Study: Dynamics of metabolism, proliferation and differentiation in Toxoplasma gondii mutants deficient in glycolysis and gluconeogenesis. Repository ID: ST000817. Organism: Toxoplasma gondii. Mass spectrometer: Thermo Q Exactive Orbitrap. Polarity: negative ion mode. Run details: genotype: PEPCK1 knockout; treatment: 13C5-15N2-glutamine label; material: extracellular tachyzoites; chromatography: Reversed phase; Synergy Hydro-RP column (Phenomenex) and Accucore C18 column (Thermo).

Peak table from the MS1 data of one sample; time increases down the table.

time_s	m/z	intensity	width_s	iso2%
1032	623.320	1.2e5	16	-
1032	629.406	1.0e5	1	-
1032	303.144	6.7e4	14	-
1032	137.034	6.0e4	3	-
1032	665.214	1.8e5	10	-
1033	367.906	8.5e4	12	-
1033	456.236	8.2e4	4	-
1033	173.925	7.6e4	6	-
1034	645.398	1.4e5	3	-
1034	185.961	8.6e4	4	-
1035	581.397	3.1e5	3	-
1035	243.196	8.8e4	5	-
1035	378.276	6.2e4	10	-
1036	522.284	3.2e5	20	-
1036	644.395	3.0e5	3	-
1036	566.346	1.1e5	10	-
1036	492.310	8.7e4	3	-
1036	186.928	6.1e4	5	-
1036	283.191	1.2e5	22	-
1036	803.207	1.2e5	6	-
1037	396.890	1.0e5	7	-
1038	299.919	1.3e5	17	-
1038	146.045	8.8e4	13	-
1038	435.251	8.1e4	6	-
1038	256.059	7.3e4	3	-
1038	437.267	6.9e4	8	-
1038	774.482	6.6e4	7	-
1038	137.965	6.4e4	6	-
1038	247.082	6.3e4	3	-
1038	247.809	2.2e5	7	-
1038	182.873	1.7e5	7	-
1038	328.903	1.4e5	22	-
1038	362.941	1.0e5	7	-
1038	736.223	1.0e5	12	-
1038	386.861	9.8e4	9	-
1038	176.816	8.0e4	9	-
1038	761.469	7.9e4	6	-
1038	249.807	8.3e4	10	-
1038	267.072	7.7e4	14	-
1038	128.042	7.7e4	20	-
1038	762.463	7.4e4	5	-
1038	156.872	6.9e4	7	-
1039	146.965	1.2e5	6	-
1039	443.239	9.2e4	7	-
1039	735.220	3.0e5	9	-
1039	294.953	2.0e5	10	-
1039	831.659	7.1e4	8	-
1039	352.912	6.7e4	5	-
1039	309.207	6.1e4	3	-
1039	167.836	1.0e5	5	-
1039	237.061	9.3e4	12	-
1039	169.833	9.2e4	4	-
1039	250.887	6.6e4	3	-
1039	771.196	6.0e4	4	-
1040	156.876	1.2e5	10	-
1040	290.873	8.3e4	7	-
1040	526.351	8.3e4	10	-
1040	227.966	6.1e4	3	-
1040	158.874	6.0e4	3	-
1040	284.924	1.0e5	6	-
1041	216.936	2.3e5	8	-
1041	221.902	1.2e5	11	-
1041	140.917	7.5e4	4	-
1041	289.890	7.2e4	2	-
1041	492.109	1.5e5	6	-
1041	169.873	1.2e5	8	-
1041	187.941	1.5e5	22	-
1041	182.899	1.3e5	9	-
1041	138.920	9.1e4	5	-
1041	318.873	8.4e4	8	-
1041	247.890	7.6e4	7	-
1042	494.105	3.2e5	5	-
1042	224.803	3.1e5	10	-
1042	161.841	3.0e5	7	-
1042	221.842	1.5e5	14	-
1042	259.816	1.4e5	7	-
1042	201.801	9.7e4	5	-
1042	153.091	8.0e4	2	-
1042	325.906	7.9e4	12	-
1042	497.104	7.7e4	3	-
1042	159.844	7.7e4	4	-
1042	222.885	7.0e4	4	-
1042	358.861	6.4e4	3	-
1042	548.162	6.1e4	2	-
1042	467.242	6.0e4	2	-
1042	627.405	3.5e5	1	-
1042	504.134	1.8e5	6	68
1042	136.893	9.6e4	11	-
1042	488.150	8.7e4	5	-
1042	195.050	7.6e4	2	-
1042	232.931	6.9e4	9	-
1042	125.096	1.2e5	40	-
1042	257.767	9.7e4	8	-
1042	498.099	9.6e4	5	-
1042	246.804	3.2e5	4	-
1042	166.832	2.7e5	7	-
1042	255.770	2.0e5	7	-
1042	218.934	1.1e5	10	-
1042	167.888	1.1e5	10	-
1042	181.852	8.9e4	7	-
1042	243.123	8.0e4	4	-
1042	205.050	7.0e4	7	-
1043	244.806	2.8e5	5	-
1043	496.102	2.6e5	5	-
1043	265.851	2.1e5	104	-
1043	178.814	1.3e5	15	-
1043	490.147	9.8e4	7	-
1043	135.912	9.6e4	12	-
1043	184.895	7.5e4	7	-
1043	163.846	6.9e4	7	-
1043	150.946	2.4e5	11	-
1043	219.845	2.3e5	9	-
1043	498.179	2.0e5	9	63
1043	248.802	1.3e5	5	-
1043	215.075	1.3e5	5	-
1043	502.138	6.9e4	6	-
1043	128.880	6.6e4	3	-
1043	225.076	6.1e4	2	-
1043	159.978	2.7e5	15	-
1043	463.284	2.6e5	12	-
1043	469.238	2.2e5	9	-
1043	226.801	1.9e5	12	-
1043	165.891	1.5e5	14	-
1043	272.959	1.4e5	11	-
1043	134.048	9.0e4	5	-
1043	125.883	7.0e4	4	-
1043	126.890	7.0e4	4	-
1043	120.953	7.0e4	7	-
1044	179.902	2.6e5	9	-
1044	143.864	1.8e5	12	-
1044	187.841	1.7e5	9	-
1044	294.879	1.2e5	3	-
1044	218.816	1.2e5	5	-
1044	346.895	1.1e5	11	-
1044	227.793	1.0e5	8	-
1044	161.849	8.9e4	7	-
1044	149.949	8.1e4	7	-
1044	175.967	6.5e4	7	-
1044	141.867	3.2e5	18	-
1044	154.897	2.9e5	19	-
1044	278.907	2.7e5	10	-
1044	124.893	2.2e5	12	-
1044	309.861	1.6e5	8	-
1044	148.938	1.0e5	5	-
1044	406.846	9.8e4	14	-
1044	437.285	8.7e4	9	-
1044	181.916	7.6e4	8	-
1044	112.998	7.0e4	4	-
1044	209.833	2.4e5	5	-
1044	157.862	1.8e5	17	-
1044	253.772	1.5e5	6	-
1044	159.859	1.4e5	9	-
1044	181.976	1.4e5	12	-
1044	181.899	1.0e5	11	-
1044	368.816	9.6e4	6	-
1044	457.099	8.2e4	8	-
1044	211.060	8.0e4	2	-
1044	210.866	7.7e4	3	-
1044	144.065	7.6e4	7	-
1044	126.889	7.4e4	12	-
1044	295.880	7.3e4	3	-
1044	330.899	6.0e4	3	-
1045	130.982	2.6e5	15	-
1045	156.894	1.7e5	25	-
1045	175.827	1.4e5	11	-
1045	256.937	1.3e5	18	-
1045	171.870	1.2e5	10	-
1045	191.854	8.3e4	8	-
1045	858.678	7.3e4	2	-
1045	228.845	7.0e4	6	-
1045	260.916	1.9e5	22	-
1045	328.829	1.5e5	12	-
1045	280.904	1.3e5	10	-
1045	275.906	8.2e4	3	-
1045	238.858	7.5e4	4	-
1045	289.937	1.3e5	17	-
1045	448.831	1.2e5	5	-
1045	306.772	9.2e4	7	-
1045	124.890	8.1e4	5	-
1045	201.149	6.8e4	3	-
1046	314.854	1.4e5	12	-
1046	486.882	1.1e5	12	-
1046	305.909	8.6e4	4	-
1046	349.867	8.0e4	4	-
1046	342.854	7.7e4	3	-
1046	554.869	6.8e4	4	-
1046	194.923	2.7e5	18	-
1046	257.919	1.3e5	14	-
1046	125.898	1.0e5	3	-
1046	259.933	7.2e4	7	-
1046	205.050	7.0e4	2	-
1046	298.247	6.7e4	2	-
1046	520.832	1.2e5	13	-
1046	254.941	9.9e4	3	-
1046	148.918	9.1e4	9	-
1047	306.909	1.7e5	13	-
1047	335.861	1.5e5	14	-
1047	392.869	1.3e5	14	-
1047	138.928	7.6e4	4	-
1047	147.940	7.2e4	3	-
1047	338.858	3.1e5	14	-
1047	217.865	3.1e5	80	-
1047	195.836	2.8e5	10	-
1047	193.876	2.6e5	13	-
1047	197.889	2.5e5	10	-
1047	356.924	2.4e5	16	-
1047	146.922	2.0e5	17	-
1047	197.834	1.6e5	9	-
1047	418.894	1.4e5	13	-
1047	207.918	1.3e5	23	-
1047	187.928	1.2e5	3	-
1047	300.828	1.2e5	26	-
1047	149.886	1.2e5	12	-
1047	325.833	1.0e5	10	-
1047	320.758	1.0e5	9	-
1047	248.849	9.4e4	6	-
1047	230.766	8.7e4	6	-
1047	337.861	8.7e4	10	-
1047	134.048	8.5e4	2	-
1047	311.859	6.3e4	5	-
1047	324.882	2.5e5	12	-
1047	219.984	9.2e4	12	-
1047	464.287	9.0e4	9	-
1047	232.951	8.3e4	6	-
1047	328.790	6.7e4	5	-
1048	123.901	3.3e5	13	-
1048	136.931	2.3e5	23	-
1048	452.845	1.7e5	11	-
1048	424.911	1.3e5	17	-
1048	387.877	1.1e5	13	-
1048	125.872	7.7e4	7	-
1048	303.145	6.7e4	2	-
1048	319.889	3.2e5	12	-
1048	201.870	1.7e5	8	-
1048	314.766	1.7e5	7	-
1048	199.849	1.2e5	5	-
1048	320.848	9.8e4	12	-
1048	124.884	9.6e4	7	-
1048	262.911	9.2e4	14	-
1048	638.833	8.8e4	2	-
1048	433.871	8.2e4	2	-
1048	364.869	8.3e4	9	-
1048	316.763	2.3e5	13	-
1048	197.851	2.1e5	12	-
1048	122.893	1.8e5	37	-
1048	203.867	1.5e5	10	-
1048	441.126	1.4e5	13	-
1048	176.951	1.3e5	21	-
1048	284.114	1.1e5	3	-
1048	334.824	1.0e5	8	-
1048	318.798	1.0e5	22	-
1048	139.002	9.5e4	29	-
1048	134.047	9.2e4	3	-
1048	227.092	8.6e4	7	-
1048	341.233	8.4e4	4	-
1048	185.948	8.2e4	8	-
1048	139.869	8.0e4	9	-
1048	474.834	7.5e4	8	-
1048	148.938	6.9e4	7	-
1048	327.180	6.6e4	3	-
1049	468.816	1.5e5	12	-
1049	190.890	1.5e5	18	-
1049	137.872	1.1e5	11	-
1049	498.848	1.1e5	5	-
1049	195.873	1.0e5	3	-
1049	125.899	9.0e4	2	-
1049	382.841	7.8e4	9	-
1049	330.827	7.7e4	10	-
1049	128.042	6.4e4	2	-
1049	173.885	1.2e5	12	-
1049	458.861	1.2e5	12	-
1049	361.889	1.0e5	11	-
1049	465.820	7.7e4	3	-
1049	219.862	6.2e4	3	-
1049	159.877	3.0e5	34	-
1049	326.755	2.3e5	8	-
1049	324.757	2.1e5	9	-
1049	570.846	2.1e5	12	-
1049	195.854	2.1e5	10	-
1049	440.815	2.0e5	14	-
1049	322.760	1.2e5	4	-
1049	340.854	1.1e5	8	-
1049	424.841	1.1e5	12	-
1049	165.929	8.6e4	3	-
1049	243.160	8.3e4	2	-
1049	185.044	8.3e4	5	-
1049	330.750	7.4e4	5	-
1049	244.985	6.9e4	3	-
1049	157.880	6.8e4	6	-
1049	147.938	6.6e4	8	-
1049	192.932	6.0e4	3	-
1049	390.874	2.8e5	13	-
1049	198.922	2.5e5	17	-
1049	328.880	2.1e5	12	-
1049	308.906	1.8e5	14	-
1049	380.843	1.8e5	20	-
1049	508.876	1.6e5	18	-
1049	560.818	9.8e4	4	-
1049	420.841	8.4e4	7	-
1049	462.805	7.8e4	3	-
1049	476.859	7.6e4	7	-
1049	602.792	7.4e4	19	-
1049	305.909	7.0e4	2	-
1050	502.859	3.4e5	12	-
1050	176.959	2.2e5	18	-
1050	234.911	1.7e5	24	-
1050	296.882	1.7e5	17	-
1050	290.934	1.3e5	9	-
1050	510.801	1.2e5	16	-
1050	514.820	1.1e5	4	-
1050	130.965	1.0e5	16	-
1050	344.852	8.8e4	8	-
1050	654.807	7.0e4	2	-
1050	136.982	6.5e4	18	-
1050	176.816	6.3e4	2	-
1050	156.928	1.5e5	18	-
1050	332.876	1.2e5	9	-
1050	414.889	8.1e4	4	-
1050	140.867	2.6e5	6	-
1050	536.805	1.1e5	15	-
1050	324.795	1.1e5	10	-
1050	526.775	9.6e4	15	-
1050	376.812	7.3e4	2	-
1051	282.936	2.4e5	17	-
1051	328.752	1.8e5	6	-
1051	586.819	1.8e5	18	-
1051	321.889	1.8e5	12	-
1051	318.761	1.8e5	11	-
1051	158.927	9.6e4	16	-
1051	321.904	9.0e4	7	-
1051	588.820	8.9e4	9	-
1051	225.149	8.3e4	8	-
1051	554.869	7.4e4	6	-
1051	648.790	7.0e4	2	-
1051	200.919	1.4e5	16	-
1051	168.919	8.8e4	10	-
1051	272.908	6.8e4	6	-
1051	147.941	6.4e4	3	-
1051	204.956	3.2e5	43	-
1051	247.962	7.9e4	3	-
1051	268.907	6.4e4	3	-
1051	312.854	3.2e5	25	-
1051	191.945	3.0e5	21	-
1051	326.830	2.9e5	40	-
1051	308.863	2.1e5	34	-
1051	247.118	2.0e5	6	-
1051	184.857	2.0e5	10	-
1051	188.893	1.7e5	17	-
1051	386.841	1.6e5	18	-
1051	144.903	1.6e5	10	-
1051	318.890	1.6e5	19	-
1051	146.900	1.5e5	12	-
1051	117.054	1.5e5	30	-
1051	524.775	1.5e5	24	-
1051	161.044	1.4e5	13	-
1051	330.877	1.4e5	11	-
1051	292.104	1.4e5	61	-
1051	215.009	1.3e5	15	-
1051	368.889	1.3e5	40	-
1051	437.814	8.7e4	7	-
1051	564.829	8.5e4	5	-
1051	638.762	8.4e4	9	-
1051	221.081	7.6e4	5	-
1051	308.769	7.2e4	9	-
1051	316.858	7.1e4	5	-
1051	130.050	6.8e4	3	-
1051	281.954	6.3e4	3	-
1052	154.932	2.2e5	19	-
1052	126.978	2.0e5	30	-
1052	125.899	1.6e5	2	-
1052	175.882	1.5e5	13	-
1052	456.788	1.2e5	21	-
1052	458.787	1.0e5	9	-
1052	334.863	8.5e4	9	-
1052	299.259	8.4e4	4	-
1052	350.924	8.1e4	12	-
1052	246.936	7.5e4	2	-
1052	580.803	7.0e4	6	-
1052	622.790	6.2e4	4	-
1052	700.804	6.1e4	3	-
1052	576.790	1.3e5	8	-
1052	232.951	7.9e4	8	-
1052	165.929	6.1e4	2	-
1052	138.870	2.8e5	17	-
1052	362.873	2.5e5	20	-
1052	298.797	8.1e4	6	-
1052	638.834	7.3e4	12	-
1052	232.931	6.7e4	2	-
1052	231.955	6.7e4	8	-
1052	449.847	6.0e4	3	-
1052	326.792	1.4e5	9	-
1052	442.813	1.2e5	13	-
1052	218.982	1.0e5	20	-
1052	252.903	1.0e5	15	-
1052	302.825	1.0e5	9	-
1052	234.157	1.0e5	13	-
1052	632.816	8.4e4	5	-
1052	201.149	7.3e4	4	-
1053	518.832	3.0e5	16	-
1053	466.816	2.6e5	21	-
